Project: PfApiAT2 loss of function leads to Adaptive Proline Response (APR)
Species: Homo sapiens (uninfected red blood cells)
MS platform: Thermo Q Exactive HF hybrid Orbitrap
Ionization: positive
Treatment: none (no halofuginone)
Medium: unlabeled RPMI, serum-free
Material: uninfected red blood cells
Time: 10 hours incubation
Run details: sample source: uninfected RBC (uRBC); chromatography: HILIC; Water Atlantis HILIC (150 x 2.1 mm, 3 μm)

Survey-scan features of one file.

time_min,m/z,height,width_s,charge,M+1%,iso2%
3.84,347.123,7.7e5,19,-,-,-
3.85,74.096,6.5e5,3,-,-,-
3.85,348.107,2.7e5,19,-,-,-
3.85,187.218,3.1e5,2,-,-,-
3.86,80.049,2.7e6,1,-,-,-
3.87,186.214,6.9e5,10,-,-,-
3.87,719.197,3.2e5,9,1,42,-
3.88,664.197,2.1e6,10,1,40,10
3.88,700.171,2.9e5,9,-,-,-
3.88,214.079,2.5e5,36,-,-,-
3.88,718.202,3.3e5,9,-,-,-
3.90,717.199,8.3e5,10,-,-,-
3.92,187.218,3.4e5,4,-,-,-
3.92,618.154,5.0e5,13,-,-,-
3.92,652.152,2.9e5,4,1,24,-
3.92,671.179,2.7e5,4,-,-,-
3.92,670.182,2.7e5,5,-,-,-
3.94,118.065,7.0e5,5,-,-,-
3.94,151.096,1.2e6,17,-,-,-
3.94,186.213,7.4e5,5,-,-,-
3.95,206.138,2.7e5,9,-,-,-
3.97,74.096,7.0e5,5,-,-,-
3.97,296.114,5.9e5,11,-,-,-
3.97,89.060,2.6e5,14,-,-,-
3.98,652.152,3.1e5,1,-,-,-
3.99,654.130,3.0e5,10,-,-,-
3.99,302.070,8.3e5,12,-,-,-
4.02,186.213,7.5e5,9,-,-,-
4.02,125.090,3.1e5,49,-,-,-
4.02,186.233,3.2e5,12,-,-,-
4.03,74.096,7.0e5,2,-,-,-
4.04,338.341,5.8e5,1,-,-,-
4.04,74.096,6.8e5,4,-,-,-
4.04,187.218,3.9e5,8,-,-,-
4.05,139.050,8.9e5,2,-,-,-
4.05,121.040,7.8e5,2,-,-,-
4.07,214.079,2.5e5,7,-,-,-
4.07,121.040,9.1e5,1,-,-,-
4.07,187.218,4.0e5,1,-,-,-
4.09,139.050,1.2e6,10,-,-,-
4.09,669.179,1.0e6,1,-,-,-
4.09,121.040,1.1e6,3,-,-,-
4.11,186.213,8.9e5,10,-,-,-
4.11,187.218,5.0e5,7,-,-,-
4.11,214.079,2.4e5,5,-,-,-
4.13,336.052,3.3e5,33,-,-,-
4.14,121.040,9.9e5,5,-,-,-
4.15,74.096,8.1e5,5,-,-,-
4.15,186.213,1.1e6,12,-,-,-
4.15,669.179,8.8e5,1,-,-,-
4.15,651.144,6.9e5,1,1,66,34
4.15,618.181,3.1e5,1,-,-,-
4.15,104.107,2.6e5,1,-,-,-
4.17,186.215,1.1e6,7,-,-,-
4.20,650.181,8.6e5,6,1,41,-
4.20,74.096,7.2e5,2,-,-,-
4.20,703.183,2.9e5,6,-,-,-
4.21,651.144,5.0e5,1,-,-,-
4.21,83.576,3.2e5,23,-,-,-
4.25,214.100,2.5e5,4,-,-,-
4.26,74.096,8.7e5,4,-,-,-
4.27,187.218,6.4e5,9,-,-,-
4.29,186.213,1.4e6,5,-,-,-
4.29,196.126,2.3e5,14,-,-,-
4.30,444.056,3.9e5,29,-,-,-
4.30,669.179,9.2e5,7,1,36,39
4.30,651.145,7.3e5,2,1,61,25
4.30,338.049,6.2e5,37,-,-,-
4.30,83.576,3.7e5,6,-,-,-
4.31,74.096,8.3e5,4,1,8,-
4.31,217.105,2.9e5,9,-,-,-
4.33,80.948,5.0e5,28,-,-,-
4.34,186.215,1.3e6,2,-,-,-
4.34,314.091,7.2e5,13,-,-,-
4.35,130.061,1.1e6,2,-,-,-
4.35,298.096,4.5e5,10,-,-,-
4.35,711.068,2.7e5,9,-,-,-
4.36,186.213,1.3e6,8,-,-,-
4.36,214.079,3.0e5,6,-,-,-
4.38,87.055,2.3e5,10,-,-,-
4.38,195.123,2.0e6,14,-,-,-
4.38,74.096,1.1e6,3,-,-,-
4.38,340.046,5.1e5,21,-,-,-
4.38,113.035,3.7e5,3,-,-,-
4.38,83.060,3.5e5,9,-,-,-
4.38,338.341,3.2e5,2,-,-,-
4.39,187.218,7.0e5,3,-,-,-
4.39,186.235,3.2e5,2,-,-,-
4.40,130.061,1.4e6,10,1,6,-
4.40,170.039,2.8e5,14,-,-,-
4.41,86.095,3.2e5,4,-,-,-
4.42,74.096,1.1e6,4,-,-,-
4.43,214.079,3.0e5,6,-,-,-
4.44,214.100,2.6e5,2,-,-,-
4.44,127.039,9.4e5,8,-,-,-
4.44,186.202,2.7e5,4,-,-,-
4.45,186.213,1.5e6,5,-,-,-
4.45,187.218,7.8e5,3,-,-,-
4.45,186.235,4.2e5,2,-,-,-
4.45,145.049,1.2e6,9,-,-,-
4.46,80.948,4.5e5,8,-,-,-
4.47,186.241,2.3e5,5,-,-,-
4.48,113.035,5.0e5,7,-,-,-
4.48,550.628,2.4e5,4,-,-,-
4.48,713.064,3.0e5,3,-,-,-
4.48,214.099,2.4e5,2,-,-,-
4.49,187.218,8.1e5,2,-,-,-
4.51,74.096,1.1e6,3,-,-,-
4.52,214.079,3.0e5,5,-,-,-
4.54,187.218,1.1e6,6,-,-,-
4.54,284.317,3.1e5,4,-,-,-
4.55,85.028,1.7e6,13,-,-,-
4.55,199.082,3.1e5,10,-,-,-
4.55,217.106,2.4e5,14,-,-,-
4.56,186.213,2.3e6,9,-,-,-
4.57,139.050,1.4e6,7,-,-,-
4.57,86.095,6.2e5,10,-,-,-
4.57,334.277,3.4e5,7,-,-,-
4.57,216.095,2.5e5,5,-,-,-
4.58,217.088,3.0e5,4,-,-,-
4.60,160.022,3.6e5,9,-,-,-
4.60,212.074,3.3e5,9,-,-,-
4.60,214.079,2.9e5,3,-,-,-
4.60,145.049,1.7e6,19,-,-,-
4.60,128.143,3.0e5,5,-,-,-
4.60,351.308,2.6e5,8,-,-,-
4.61,74.096,1.2e6,5,-,-,-
4.61,298.346,2.9e5,6,-,-,-
4.63,80.948,5.9e5,25,-,-,-
4.64,127.039,1.4e6,21,-,-,-
4.64,362.341,7.4e5,5,-,-,-
4.64,284.344,2.9e5,14,-,-,-
4.64,215.088,2.6e5,6,-,-,-
4.64,270.315,6.1e5,5,-,-,-
4.64,444.056,5.9e5,17,-,-,-
4.64,342.043,2.9e5,22,-,-,-
4.65,332.330,6.2e5,4,-,-,-
4.65,448.050,3.5e5,5,-,-,-
4.65,348.325,3.1e5,9,-,-,-
4.65,402.105,2.9e5,1,-,-,-
4.65,335.008,2.9e5,6,-,-,-
4.65,242.284,2.7e5,9,-,-,-
4.66,141.000,1.8e6,224,-,-,-
4.66,83.576,1.1e6,10,-,-,-
4.66,118.065,1.1e6,93,-,-,-
4.66,214.079,2.8e5,3,-,-,-
4.66,83.827,2.8e5,10,-,-,-
4.66,333.617,2.6e5,6,-,-,-
4.66,335.334,6.3e5,8,-,-,-
4.67,407.412,2.3e6,9,-,-,-
4.67,74.096,1.2e6,3,-,-,-
4.67,409.408,8.9e5,7,1,28,-
4.67,350.305,8.9e5,8,-,-,-
4.67,182.081,4.0e5,8,-,-,-
4.67,304.299,3.1e5,3,-,-,-
4.67,359.305,3.0e5,5,-,-,-
4.67,170.154,3.6e5,9,-,-,-
4.67,715.061,3.0e5,2,-,-,-
4.68,216.096,2.4e5,8,-,-,-
4.68,408.415,7.8e5,8,-,-,-
4.68,391.052,2.7e5,6,-,-,-
4.68,284.351,2.3e5,2,-,-,-
4.70,286.273,3.5e5,5,-,-,-
4.70,86.095,7.7e5,5,-,-,-
4.70,368.424,5.3e5,3,-,-,-
4.70,128.143,4.9e5,6,-,-,-
4.70,349.292,3.6e5,6,-,-,-
4.70,200.237,3.5e5,10,-,-,-
4.70,205.016,2.9e5,18,-,-,-
4.70,272.294,2.5e5,5,-,-,-
4.71,142.159,3.8e5,3,-,-,-
4.71,74.096,1.4e6,2,-,-,-
4.72,330.299,9.8e5,4,1,24,-
4.72,187.218,1.6e6,10,1,18,-
4.72,185.934,4.5e5,13,-,-,-
4.72,186.512,4.3e5,10,-,-,-
4.72,230.247,4.5e5,7,-,-,-
4.73,184.206,2.3e5,2,-,-,-
4.74,85.028,1.8e6,4,-,-,-
4.74,348.289,1.6e6,11,-,-,-
4.74,265.118,8.9e5,9,-,-,-
4.74,244.263,8.9e5,6,-,-,-
4.74,312.362,2.7e5,6,-,-,-
4.74,713.065,2.7e5,13,-,-,-
4.74,130.050,2.6e5,11,-,-,-
4.74,262.179,2.4e5,5,-,-,-
4.75,74.096,2.0e6,3,-,-,-
4.75,200.201,9.9e5,9,-,-,-
4.75,446.053,6.8e5,10,-,-,-
4.75,336.052,4.4e5,19,-,-,-
4.75,285.046,2.7e5,10,-,-,-
4.75,711.067,2.6e5,5,-,-,-
4.76,362.253,3.9e5,9,-,-,-
4.76,430.388,2.4e5,3,-,-,-
4.76,182.190,2.4e5,5,-,-,-
4.77,71.081,3.3e5,7,-,-,-
4.77,83.060,4.4e5,10,-,-,-
4.77,149.023,3.2e5,45,-,-,-
4.77,274.274,3.1e5,6,1,22,-
4.79,145.049,1.3e6,2,-,-,-
